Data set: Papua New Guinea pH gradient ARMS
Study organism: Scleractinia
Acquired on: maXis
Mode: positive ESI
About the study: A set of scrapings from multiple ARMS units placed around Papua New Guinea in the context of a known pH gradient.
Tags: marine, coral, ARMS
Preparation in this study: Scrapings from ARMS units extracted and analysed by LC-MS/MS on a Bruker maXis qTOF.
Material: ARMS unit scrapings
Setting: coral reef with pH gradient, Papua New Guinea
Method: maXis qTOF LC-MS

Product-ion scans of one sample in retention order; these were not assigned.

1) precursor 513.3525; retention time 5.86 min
{"mz": [104.107, 159.099, 200.165, 205.151, 223.000, 308.295, 311.259, 316.010, 385.858, 404.138, 482.212, 495.353, 511.335, 513.357],
 "intensity": [12, 5, 4, 4, 5, 4, 5, 5, 6, 5, 5, 6, 8, 100]}

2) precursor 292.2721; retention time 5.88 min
{"mz": [95.085, 107.050, 107.087, 112.994, 121.099, 143.084, 155.036, 162.022, 175.059, 184.070, 251.259, 273.001, 289.145, 292.273],
 "intensity": [12, 11, 12, 9, 10, 9, 10, 14, 11, 9, 9, 10, 9, 100]}

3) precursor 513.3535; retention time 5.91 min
{"mz": [146.099, 147.075, 163.087, 277.176, 277.216, 314.953, 343.228, 366.181, 376.204, 400.127, 493.329, 495.337, 511.337, 513.354],
 "intensity": [3, 5, 3, 4, 3, 3, 4, 3, 3, 3, 3, 5, 25, 100]}

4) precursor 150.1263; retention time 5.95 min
{"mz": [106.065, 107.076, 120.080, 134.097, 135.103, 136.108, 148.114, 150.129],
 "intensity": [5, 5, 13, 53, 100, 9, 4, 23]}

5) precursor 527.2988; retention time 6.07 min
{"mz": [137.058, 138.061, 139.110, 157.100, 175.078, 203.103, 243.137, 255.138, 270.135, 297.190, 333.202, 407.264, 479.127, 525.319],
 "intensity": [80, 30, 35, 29, 29, 38, 48, 29, 25, 32, 26, 25, 25, 100]}

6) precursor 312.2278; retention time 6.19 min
{"mz": [98.984, 103.056, 107.087, 109.102, 121.067, 135.061, 142.074, 169.159, 187.142, 196.151, 219.027, 231.094, 261.137, 288.936],
 "intensity": [100, 16, 16, 16, 14, 21, 17, 15, 16, 16, 15, 18, 20, 17]}

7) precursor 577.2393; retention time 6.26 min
{"mz": [97.102, 129.073, 142.936, 157.105, 240.201, 304.990, 305.995, 306.988, 307.122, 313.235, 406.201, 503.271, 557.389, 577.246],
 "intensity": [7, 6, 13, 8, 11, 100, 13, 10, 7, 11, 7, 8, 7, 33]}

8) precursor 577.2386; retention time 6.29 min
{"mz": [115.034, 142.936, 175.075, 181.082, 188.147, 225.043, 227.180, 304.989, 337.184, 365.175, 413.331, 496.351, 533.386, 577.238],
 "intensity": [23, 24, 18, 18, 18, 21, 20, 100, 19, 20, 25, 19, 22, 45]}

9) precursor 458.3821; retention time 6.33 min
{"mz": [107.968, 133.102, 145.103, 147.113, 171.111, 236.147, 240.121, 291.972, 325.208, 369.216, 405.180, 435.156, 445.177, 458.383],
 "intensity": [14, 13, 14, 14, 13, 12, 14, 13, 13, 15, 15, 13, 14, 100]}

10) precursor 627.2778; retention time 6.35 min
{"mz": [125.948, 242.136, 375.064, 436.852, 492.243, 538.258, 539.269, 540.276, 565.278, 583.279, 609.271, 609.336, 610.282, 627.280],
 "intensity": [20, 17, 24, 19, 19, 21, 100, 41, 27, 26, 50, 25, 22, 56]}

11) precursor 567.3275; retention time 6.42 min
{"mz": [104.108, 147.124, 172.115, 195.043, 244.138, 338.114, 343.216, 382.243, 401.336, 498.360, 507.302, 508.319, 519.229, 564.398],
 "intensity": [36, 32, 29, 28, 26, 39, 31, 34, 29, 31, 100, 54, 27, 36]}

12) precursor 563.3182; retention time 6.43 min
{"mz": [104.106, 107.964, 136.069, 198.186, 295.256, 306.242, 351.749, 357.258, 363.188, 375.191, 423.314, 496.314, 523.295, 563.324],
 "intensity": [18, 14, 16, 14, 15, 13, 17, 13, 13, 17, 13, 13, 14, 100]}

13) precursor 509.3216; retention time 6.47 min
{"mz": [93.068, 104.107, 105.108, 164.110, 176.112, 184.072, 221.117, 226.135, 347.124, 355.193, 409.296, 465.324, 491.326, 509.325],
 "intensity": [6, 17, 6, 6, 6, 16, 5, 6, 6, 6, 5, 7, 10, 100]}

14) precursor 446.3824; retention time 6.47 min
{"mz": [103.040, 123.118, 127.114, 142.939, 144.981, 161.096, 245.922, 293.242, 341.191, 361.172, 379.086, 379.233, 391.225, 446.386],
 "intensity": [10, 9, 10, 12, 9, 10, 9, 9, 10, 9, 9, 11, 9, 100]}

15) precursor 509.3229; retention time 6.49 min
{"mz": [79.077, 104.108, 109.102, 124.998, 190.210, 202.093, 274.220, 293.174, 344.175, 447.223, 449.242, 467.116, 491.322, 509.324],
 "intensity": [9, 26, 9, 9, 10, 9, 9, 10, 9, 13, 10, 9, 9, 100]}

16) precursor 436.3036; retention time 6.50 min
{"mz": [96.087, 107.091, 119.087, 120.081, 121.084, 128.049, 146.060, 148.001, 166.085, 182.054, 190.088, 192.062, 355.274, 418.313],
 "intensity": [13, 13, 13, 100, 18, 18, 25, 19, 74, 15, 17, 28, 18, 31]}

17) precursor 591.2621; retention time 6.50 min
{"mz": [136.901, 193.061, 209.076, 275.160, 367.080, 441.310, 443.284, 444.290, 456.216, 466.364, 509.315, 511.341, 512.341, 512.426],
 "intensity": [7, 8, 7, 11, 9, 9, 20, 10, 8, 8, 8, 100, 70, 10]}

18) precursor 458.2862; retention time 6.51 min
{"mz": [93.070, 107.085, 126.106, 147.116, 175.107, 177.133, 188.068, 206.165, 311.220, 327.228, 422.258, 439.352, 456.229, 458.290],
 "intensity": [23, 22, 22, 23, 28, 22, 54, 22, 47, 29, 22, 30, 30, 100]}

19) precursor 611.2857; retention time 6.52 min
{"mz": [173.132, 178.058, 200.949, 308.160, 351.222, 373.238, 479.263, 508.266, 526.318, 538.244, 548.857, 549.289, 550.275, 611.284],
 "intensity": [19, 21, 22, 21, 20, 19, 21, 22, 33, 20, 21, 64, 28, 100]}

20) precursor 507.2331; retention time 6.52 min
{"mz": [99.079, 129.018, 140.072, 140.138, 163.976, 173.067, 188.121, 288.929, 334.307, 387.192, 446.273, 447.215, 472.413, 491.317],
 "intensity": [50, 53, 50, 47, 49, 50, 51, 47, 52, 70, 72, 100, 46, 48]}

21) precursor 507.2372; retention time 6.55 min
{"mz": [104.109, 129.017, 140.145, 149.129, 176.995, 233.026, 304.897, 317.008, 387.195, 396.164, 415.868, 440.313, 449.245, 491.314],
 "intensity": [76, 100, 46, 40, 38, 42, 38, 42, 44, 40, 41, 39, 38, 86]}

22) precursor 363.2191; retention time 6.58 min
{"mz": [98.976, 105.001, 120.072, 121.102, 122.981, 133.104, 135.121, 136.115, 163.072, 171.033, 173.129, 178.968, 275.008, 323.175],
 "intensity": [17, 100, 15, 15, 17, 16, 20, 18, 17, 18, 16, 18, 16, 20]}

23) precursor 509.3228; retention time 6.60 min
{"mz": [104.107, 105.111, 181.117, 184.074, 232.096, 339.190, 356.200, 465.339, 491.310, 492.319, 495.886, 507.295, 507.808, 509.324],
 "intensity": [15, 7, 9, 14, 7, 9, 9, 11, 8, 17, 7, 22, 13, 100]}

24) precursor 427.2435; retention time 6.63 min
{"mz": [121.100, 160.130, 162.937, 198.050, 198.134, 206.053, 210.040, 238.946, 307.206, 319.196, 325.149, 365.216, 367.224, 368.228],
 "intensity": [13, 14, 12, 12, 12, 12, 15, 12, 24, 15, 12, 17, 100, 33]}

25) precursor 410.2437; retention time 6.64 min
{"mz": [119.085, 147.078, 164.105, 182.071, 183.056, 184.063, 185.053, 186.052, 200.082, 201.083, 202.078, 222.185, 334.328, 378.226],
 "intensity": [25, 31, 8, 28, 100, 23, 36, 15, 50, 11, 44, 11, 8, 10]}

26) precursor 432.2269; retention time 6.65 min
{"mz": [135.084, 147.082, 160.967, 164.105, 172.949, 245.112, 271.852, 315.161, 328.690, 357.172, 363.189, 396.251, 397.257, 432.228],
 "intensity": [2, 3, 2, 2, 2, 2, 2, 1, 2, 1, 1, 8, 4, 100]}

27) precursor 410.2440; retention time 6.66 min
{"mz": [119.083, 136.115, 147.081, 147.116, 159.119, 165.040, 165.091, 170.092, 182.070, 183.056, 184.061, 185.055, 200.083, 202.079],
 "intensity": [22, 9, 12, 10, 13, 10, 13, 9, 41, 100, 13, 42, 48, 44]}

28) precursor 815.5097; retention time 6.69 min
{"mz": [135.051, 210.152, 309.260, 401.278, 429.216, 452.223, 456.967, 476.195, 479.188, 541.185, 657.269, 659.372, 784.483, 815.512],
 "intensity": [16, 20, 18, 15, 15, 16, 19, 17, 16, 16, 18, 22, 16, 100]}

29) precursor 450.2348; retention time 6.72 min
{"mz": [105.070, 156.099, 185.024, 192.182, 194.934, 207.054, 308.138, 315.133, 360.211, 384.261, 387.145, 434.362, 448.223, 450.230],
 "intensity": [19, 16, 16, 19, 20, 19, 17, 35, 21, 19, 16, 16, 88, 100]}

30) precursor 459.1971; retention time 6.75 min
{"mz": [119.093, 125.022, 173.103, 261.134, 281.234, 286.061, 303.162, 309.119, 311.122, 321.168, 385.165, 399.175, 409.063, 459.193],
 "intensity": [34, 41, 35, 36, 36, 34, 75, 35, 34, 56, 52, 100, 36, 72]}

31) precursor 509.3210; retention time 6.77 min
{"mz": [203.084, 222.911, 275.156, 309.115, 315.129, 327.132, 327.281, 343.179, 357.211, 466.339, 491.312, 492.321, 507.328, 509.326],
 "intensity": [3, 3, 3, 4, 3, 3, 3, 3, 3, 3, 4, 3, 4, 100]}

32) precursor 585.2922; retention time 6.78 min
{"mz": [107.085, 177.095, 184.070, 226.951, 301.145, 311.926, 315.131, 316.137, 371.260, 385.142, 425.117, 483.262, 499.371, 570.314],
 "intensity": [15, 17, 14, 23, 19, 14, 100, 50, 15, 16, 16, 16, 15, 14]}

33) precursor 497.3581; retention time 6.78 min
{"mz": [107.970, 108.090, 161.053, 176.122, 290.962, 327.233, 328.132, 343.175, 361.153, 365.276, 431.211, 474.075, 495.380, 497.363],
 "intensity": [12, 10, 13, 10, 10, 12, 10, 10, 10, 10, 10, 10, 12, 100]}

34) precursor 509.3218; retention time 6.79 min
{"mz": [147.075, 151.031, 184.072, 211.074, 289.159, 303.097, 315.130, 321.239, 345.198, 397.120, 404.811, 465.334, 507.314, 509.324],
 "intensity": [6, 6, 8, 6, 6, 6, 6, 7, 6, 7, 6, 13, 6, 100]}

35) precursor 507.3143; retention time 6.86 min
{"mz": [104.105, 148.093, 173.096, 227.117, 283.940, 299.145, 310.777, 401.270, 465.331, 466.336, 470.864, 471.283, 473.281, 507.318],
 "intensity": [11, 12, 12, 11, 12, 14, 12, 11, 26, 12, 16, 11, 12, 100]}

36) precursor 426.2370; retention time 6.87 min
{"mz": [93.071, 97.106, 134.098, 143.089, 145.076, 162.090, 170.048, 171.056, 180.058, 181.041, 198.073, 199.053, 216.083, 400.178],
 "intensity": [15, 13, 24, 13, 13, 100, 15, 13, 13, 21, 13, 29, 14, 13]}

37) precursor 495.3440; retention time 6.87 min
{"mz": [97.070, 104.105, 105.082, 120.968, 148.122, 181.103, 190.061, 211.099, 251.019, 387.203, 435.366, 451.331, 493.407, 495.341],
 "intensity": [21, 16, 16, 18, 19, 16, 16, 17, 16, 18, 20, 16, 16, 100]}

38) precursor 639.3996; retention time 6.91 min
{"mz": [133.091, 158.099, 174.079, 193.080, 197.102, 228.945, 366.231, 456.726, 468.292, 485.303, 547.338, 583.311, 621.406, 639.407],
 "intensity": [16, 12, 12, 11, 13, 11, 14, 13, 12, 14, 22, 11, 14, 100]}

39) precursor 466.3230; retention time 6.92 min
{"mz": [98.984, 155.009, 194.935, 195.099, 197.083, 198.055, 235.132, 263.122, 294.314, 295.320, 312.322, 392.291, 463.282, 464.291],
 "intensity": [19, 31, 19, 20, 19, 24, 21, 20, 100, 27, 33, 25, 22, 18]}

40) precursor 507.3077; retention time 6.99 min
{"mz": [98.994, 119.013, 147.114, 155.006, 158.964, 168.941, 187.150, 304.116, 445.259, 461.232, 464.319, 493.310, 505.375, 507.311],
 "intensity": [14, 15, 14, 18, 17, 15, 17, 15, 15, 16, 14, 15, 15, 100]}

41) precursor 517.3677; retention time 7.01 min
{"mz": [129.015, 135.001, 158.971, 173.074, 193.088, 261.051, 305.148, 340.295, 428.176, 442.313, 449.128, 475.155, 515.373, 517.372],
 "intensity": [20, 21, 18, 15, 14, 17, 18, 17, 15, 15, 15, 16, 16, 100]}

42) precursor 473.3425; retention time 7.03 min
{"mz": [163.113, 163.144, 189.167, 199.150, 209.954, 245.180, 251.118, 271.249, 307.151, 328.132, 376.240, 387.232, 405.284, 473.345],
 "intensity": [9, 8, 8, 7, 7, 8, 8, 7, 7, 9, 7, 7, 7, 100]}

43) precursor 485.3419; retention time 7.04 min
{"mz": [158.967, 184.076, 186.136, 191.956, 209.056, 221.047, 246.100, 278.182, 322.125, 394.227, 417.174, 439.768, 483.285, 485.344],
 "intensity": [17, 16, 17, 16, 16, 16, 17, 16, 24, 17, 17, 16, 17, 100]}

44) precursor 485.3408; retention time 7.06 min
{"mz": [111.078, 137.095, 140.150, 154.945, 197.100, 233.087, 241.199, 261.154, 293.880, 354.865, 405.217, 453.234, 483.237, 485.338],
 "intensity": [15, 18, 15, 19, 22, 15, 19, 20, 18, 15, 21, 16, 15, 100]}

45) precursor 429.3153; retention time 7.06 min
{"mz": [107.085, 119.091, 147.083, 149.134, 179.067, 256.091, 266.134, 293.219, 296.167, 298.913, 312.223, 367.112, 413.374, 429.319],
 "intensity": [11, 13, 12, 10, 12, 14, 11, 12, 12, 12, 11, 10, 11, 100]}

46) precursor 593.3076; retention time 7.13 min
{"mz": [124.898, 153.058, 217.087, 262.915, 330.204, 366.154, 367.074, 368.088, 509.328, 510.327, 511.324, 551.267, 590.389, 593.301],
 "intensity": [15, 13, 20, 12, 14, 14, 21, 15, 72, 100, 29, 14, 18, 16]}

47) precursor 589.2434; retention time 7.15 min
{"mz": [167.058, 256.211, 283.059, 298.891, 439.241, 439.287, 489.298, 507.304, 508.316, 509.324, 510.334, 511.328, 512.332, 589.235],
 "intensity": [12, 12, 16, 12, 25, 27, 14, 66, 16, 100, 26, 25, 14, 12]}

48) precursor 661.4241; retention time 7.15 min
{"mz": [205.011, 256.227, 304.922, 311.223, 321.172, 323.043, 373.197, 374.203, 385.176, 391.206, 392.208, 393.227, 561.345, 661.427],
 "intensity": [13, 13, 11, 20, 12, 11, 18, 11, 17, 40, 12, 11, 23, 100]}

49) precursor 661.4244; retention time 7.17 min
{"mz": [194.076, 205.128, 291.116, 293.199, 301.916, 311.221, 321.180, 373.194, 385.172, 389.199, 391.209, 461.228, 472.143, 661.429],
 "intensity": [18, 16, 23, 16, 15, 14, 26, 22, 19, 16, 31, 18, 15, 100]}

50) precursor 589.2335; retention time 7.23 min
{"mz": [205.085, 367.076, 439.243, 440.249, 441.262, 489.297, 507.308, 508.308, 509.319, 510.236, 510.323, 511.336, 551.340, 587.213],
 "intensity": [4, 5, 18, 7, 4, 8, 100, 30, 25, 5, 10, 8, 5, 5]}

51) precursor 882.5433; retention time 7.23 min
{"mz": [158.960, 172.086, 226.958, 268.961, 321.181, 367.072, 369.287, 377.262, 404.927, 472.924, 610.856, 726.783, 804.407, 882.540],
 "intensity": [29, 26, 21, 23, 21, 30, 29, 20, 25, 34, 26, 22, 29, 100]}

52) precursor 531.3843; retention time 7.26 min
{"mz": [151.152, 227.951, 255.984, 265.207, 277.143, 278.184, 297.172, 319.186, 373.171, 377.191, 378.836, 475.330, 495.343, 531.384],
 "intensity": [14, 17, 13, 14, 14, 17, 14, 13, 14, 15, 15, 14, 41, 100]}

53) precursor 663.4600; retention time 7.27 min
{"mz": [158.962, 185.083, 275.084, 304.903, 319.172, 327.237, 351.134, 374.167, 460.880, 558.068, 581.358, 644.402, 661.435, 663.466],
 "intensity": [13, 12, 22, 12, 13, 15, 14, 13, 16, 14, 11, 11, 13, 100]}

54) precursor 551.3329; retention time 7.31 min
{"mz": [161.129, 184.078, 227.150, 262.915, 264.933, 295.210, 297.178, 354.155, 427.141, 469.341, 475.242, 491.311, 492.313, 551.333],
 "intensity": [13, 13, 13, 15, 13, 12, 42, 13, 12, 12, 16, 53, 15, 100]}

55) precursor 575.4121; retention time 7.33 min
{"mz": [111.120, 155.106, 213.150, 289.145, 297.185, 359.141, 365.174, 484.296, 495.350, 496.348, 497.376, 530.848, 573.390, 575.414],
 "intensity": [14, 16, 13, 12, 15, 16, 14, 14, 37, 18, 13, 13, 15, 100]}

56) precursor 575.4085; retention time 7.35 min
{"mz": [107.085, 157.098, 263.126, 267.167, 288.926, 291.221, 365.185, 367.139, 402.226, 428.324, 503.255, 518.345, 534.228, 536.296],
 "intensity": [88, 90, 78, 72, 81, 82, 82, 71, 72, 75, 72, 83, 100, 88]}

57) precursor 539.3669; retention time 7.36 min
{"mz": [109.105, 133.102, 142.932, 174.140, 200.952, 243.168, 259.172, 300.922, 303.191, 303.972, 399.234, 424.240, 461.495, 479.353],
 "intensity": [40, 44, 41, 37, 100, 36, 45, 35, 34, 43, 39, 43, 47, 51]}

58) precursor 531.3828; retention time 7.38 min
{"mz": [151.114, 158.959, 163.072, 181.053, 193.077, 236.154, 249.154, 262.920, 351.256, 428.138, 451.653, 480.196, 529.477, 531.386],
 "intensity": [18, 12, 14, 16, 12, 15, 13, 14, 13, 12, 16, 13, 13, 100]}

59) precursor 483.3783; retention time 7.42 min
{"mz": [97.102, 107.082, 141.070, 153.126, 175.143, 338.163, 347.197, 355.279, 381.436, 445.183, 477.877, 480.399, 481.167, 483.379],
 "intensity": [9, 9, 9, 9, 8, 9, 10, 13, 10, 9, 10, 11, 11, 100]}

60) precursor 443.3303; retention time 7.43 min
{"mz": [121.093, 123.118, 174.938, 175.151, 185.127, 189.014, 215.176, 245.076, 267.195, 274.914, 276.839, 276.860, 311.297, 443.334],
 "intensity": [12, 11, 12, 11, 12, 11, 12, 12, 12, 11, 11, 12, 11, 100]}

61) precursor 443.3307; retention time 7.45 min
{"mz": [127.111, 168.939, 173.129, 189.107, 191.179, 199.878, 232.075, 239.054, 278.842, 351.288, 373.141, 441.270, 441.378, 443.335],
 "intensity": [10, 9, 10, 16, 11, 9, 11, 12, 12, 9, 10, 9, 9, 100]}

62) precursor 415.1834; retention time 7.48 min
{"mz": [135.079, 139.110, 189.017, 213.086, 218.115, 253.134, 277.150, 285.146, 347.192, 348.198, 349.207, 413.231, 413.280, 413.340],
 "intensity": [15, 18, 15, 16, 18, 14, 19, 15, 100, 30, 19, 16, 14, 15]}

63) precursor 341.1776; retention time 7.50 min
{"mz": [97.969, 111.978, 117.071, 119.018, 133.102, 155.051, 165.024, 171.032, 179.077, 184.040, 209.050, 231.113, 323.161, 341.178],
 "intensity": [29, 21, 22, 37, 20, 23, 44, 38, 22, 35, 32, 22, 23, 100]}

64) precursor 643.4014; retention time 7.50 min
{"mz": [176.148, 211.146, 216.926, 323.197, 325.247, 341.176, 342.178, 347.199, 359.185, 360.200, 361.304, 427.187, 471.370, 547.137],
 "intensity": [9, 9, 11, 8, 10, 100, 24, 11, 26, 9, 9, 8, 8, 8]}

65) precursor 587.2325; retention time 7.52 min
{"mz": [439.247, 440.250, 505.298, 506.297, 507.309, 508.314, 509.318],
 "intensity": [9, 3, 14, 5, 100, 31, 5]}

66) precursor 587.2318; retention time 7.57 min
{"mz": [247.219, 273.181, 311.186, 317.182, 328.204, 370.724, 437.263, 439.259, 489.280, 505.297, 507.313, 508.307, 509.320, 510.327],
 "intensity": [17, 23, 18, 48, 19, 17, 18, 23, 29, 33, 100, 48, 52, 23]}

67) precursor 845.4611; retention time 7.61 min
{"mz": [153.089, 220.936, 226.957, 312.203, 361.205, 466.882, 496.333, 568.926, 589.241, 596.820, 678.193, 717.392, 784.711, 845.464],
 "intensity": [5, 4, 5, 5, 5, 4, 4, 4, 5, 5, 4, 4, 4, 100]}

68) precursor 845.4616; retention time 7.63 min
{"mz": [222.070, 323.200, 347.112, 380.228, 436.175, 437.865, 486.872, 505.862, 508.875, 510.803, 522.828, 551.245, 679.381, 845.461],
 "intensity": [12, 14, 10, 10, 10, 14, 10, 12, 11, 12, 10, 10, 10, 100]}

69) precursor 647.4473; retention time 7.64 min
{"mz": [90.979, 141.084, 200.952, 242.925, 259.128, 288.916, 309.288, 311.220, 329.202, 358.113, 359.217, 360.222, 483.125, 647.455],
 "intensity": [16, 13, 19, 14, 21, 13, 14, 46, 15, 14, 100, 25, 14, 69]}

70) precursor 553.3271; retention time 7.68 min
{"mz": [169.105, 220.932, 226.950, 253.254, 262.935, 347.196, 387.228, 419.192, 462.409, 494.280, 528.319, 550.252, 551.348, 553.334],
 "intensity": [15, 18, 10, 9, 10, 18, 10, 9, 14, 10, 11, 19, 10, 100]}

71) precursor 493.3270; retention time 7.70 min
{"mz": [108.055, 124.005, 176.117, 187.074, 188.077, 340.199, 364.215, 367.058, 423.221, 447.366, 449.344, 450.322, 491.350, 493.331],
 "intensity": [3, 3, 11, 7, 3, 6, 3, 3, 8, 3, 3, 3, 3, 100]}

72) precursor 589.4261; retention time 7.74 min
{"mz": [109.098, 277.173, 311.184, 329.193, 330.204, 367.069, 423.222, 439.240, 508.321, 515.275, 549.322, 587.253, 587.352, 589.429],
 "intensity": [14, 14, 18, 13, 13, 21, 13, 15, 13, 13, 13, 13, 14, 100]}

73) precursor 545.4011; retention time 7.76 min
{"mz": [111.106, 121.106, 176.040, 215.123, 251.145, 296.195, 311.197, 373.205, 455.258, 483.347, 505.683, 541.684, 543.362, 545.399],
 "intensity": [18, 18, 18, 27, 16, 15, 18, 25, 18, 24, 17, 16, 16, 100]}

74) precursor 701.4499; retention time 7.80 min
{"mz": [107.962, 159.116, 175.948, 226.948, 257.123, 287.125, 294.951, 347.197, 362.928, 373.211, 374.215, 477.306, 499.914, 653.229],
 "intensity": [16, 17, 21, 41, 24, 17, 17, 17, 17, 100, 34, 20, 16, 17]}

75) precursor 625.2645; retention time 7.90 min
{"mz": [343.196, 466.229, 521.251, 522.251, 538.258, 539.263, 565.240, 566.250, 567.254, 568.264, 581.276, 607.265, 622.400, 625.268],
 "intensity": [15, 8, 13, 11, 34, 11, 19, 9, 10, 8, 11, 11, 10, 100]}

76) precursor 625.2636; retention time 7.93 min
{"mz": [288.925, 325.209, 326.214, 327.217, 328.207, 343.190, 347.198, 349.213, 361.204, 549.303, 582.272, 605.468, 623.354, 625.262],
 "intensity": [17, 100, 31, 24, 17, 42, 25, 25, 20, 17, 19, 22, 18, 51]}

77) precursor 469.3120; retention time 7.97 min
{"mz": [151.971, 194.931, 225.064, 273.126, 279.152, 353.168, 370.214, 400.275, 401.223, 466.221, 466.427, 467.252, 467.420, 469.311],
 "intensity": [10, 8, 10, 9, 8, 9, 8, 9, 9, 9, 8, 10, 10, 100]}

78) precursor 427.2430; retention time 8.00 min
{"mz": [109.096, 158.958, 185.143, 189.006, 195.101, 201.005, 201.073, 289.145, 301.138, 313.210, 369.214, 395.254, 424.726, 425.290],
 "intensity": [12, 11, 10, 12, 10, 10, 11, 11, 18, 15, 10, 12, 10, 100]}

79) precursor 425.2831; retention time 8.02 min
{"mz": [113.008, 124.896, 220.932, 249.081, 272.160, 333.172, 349.281, 353.257, 365.203, 389.333, 405.355, 409.436, 423.232, 425.287],
 "intensity": [20, 26, 17, 16, 15, 12, 12, 17, 16, 19, 10, 11, 19, 100]}

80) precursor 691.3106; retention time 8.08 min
{"mz": [129.986, 157.087, 158.963, 200.945, 216.132, 269.046, 288.916, 313.136, 350.217, 350.897, 376.307, 423.177, 485.176, 691.312],
 "intensity": [12, 10, 35, 15, 14, 13, 11, 11, 10, 13, 11, 11, 17, 100]}

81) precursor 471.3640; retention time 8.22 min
{"mz": [191.064, 194.938, 197.992, 200.958, 230.925, 242.920, 266.966, 277.135, 330.335, 386.281, 401.244, 405.245, 465.170, 471.365],
 "intensity": [11, 13, 11, 19, 12, 10, 12, 12, 13, 11, 12, 11, 11, 100]}

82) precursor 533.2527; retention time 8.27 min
{"mz": [158.971, 171.137, 262.921, 278.181, 339.222, 447.348, 476.214, 489.313, 501.227, 505.335, 515.242, 516.241, 517.279, 533.259],
 "intensity": [19, 17, 22, 15, 16, 16, 23, 18, 15, 20, 100, 17, 18, 71]}

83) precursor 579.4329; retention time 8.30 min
{"mz": [95.085, 119.091, 137.132, 171.119, 175.033, 226.947, 288.929, 293.197, 301.210, 302.222, 303.222, 363.308, 435.346, 577.367],
 "intensity": [9, 10, 9, 9, 8, 8, 8, 7, 100, 14, 8, 8, 8, 11]}

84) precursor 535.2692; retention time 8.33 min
{"mz": [158.961, 226.128, 339.259, 353.313, 390.354, 474.217, 507.275, 515.245, 516.241, 519.235, 532.403, 533.173, 533.256, 535.271],
 "intensity": [8, 9, 8, 9, 10, 8, 15, 11, 9, 9, 8, 9, 23, 100]}

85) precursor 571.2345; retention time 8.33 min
{"mz": [153.124, 216.076, 229.939, 275.182, 339.197, 421.264, 423.254, 423.304, 424.256, 447.332, 491.312, 492.311, 493.318, 571.234],
 "intensity": [9, 8, 8, 9, 8, 20, 18, 10, 13, 16, 100, 24, 8, 16]}

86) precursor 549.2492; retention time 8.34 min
{"mz": [199.175, 220.936, 269.138, 308.110, 476.221, 479.284, 487.387, 489.216, 503.248, 504.251, 521.243, 522.255, 534.207, 549.247],
 "intensity": [15, 15, 14, 14, 25, 14, 15, 14, 20, 14, 33, 28, 15, 100]}

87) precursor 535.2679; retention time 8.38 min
{"mz": [123.116, 158.966, 213.086, 262.921, 274.177, 321.229, 447.219, 448.217, 471.340, 476.022, 507.285, 515.167, 533.482, 535.273],
 "intensity": [5, 5, 5, 5, 5, 6, 5, 5, 5, 5, 8, 5, 5, 100]}

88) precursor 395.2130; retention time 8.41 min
{"mz": [109.098, 161.106, 185.160, 187.014, 192.113, 200.055, 237.104, 321.225, 327.225, 328.230, 362.084, 377.180, 393.209, 395.210],
 "intensity": [24, 14, 16, 13, 18, 13, 16, 15, 100, 23, 16, 14, 28, 16]}

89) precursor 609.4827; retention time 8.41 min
{"mz": [111.042, 185.135, 200.951, 226.950, 325.020, 327.226, 328.230, 463.209, 514.445, 555.267, 581.274],
 "intensity": [3, 3, 4, 3, 4, 100, 33, 3, 3, 3, 3]}

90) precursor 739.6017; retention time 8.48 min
{"mz": [200.954, 227.958, 242.954, 307.189, 330.909, 357.192, 381.297, 382.302, 382.908, 383.339, 408.310, 467.141, 514.901, 737.513],
 "intensity": [8, 11, 8, 11, 9, 9, 100, 19, 8, 10, 9, 9, 8, 9]}

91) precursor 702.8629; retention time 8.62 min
{"mz": [123.118, 147.123, 149.129, 158.960, 226.947, 227.960, 277.136, 294.944, 336.924, 362.929, 364.928, 389.257, 430.915, 431.318],
 "intensity": [11, 11, 14, 14, 100, 11, 11, 16, 13, 47, 11, 10, 10, 12]}
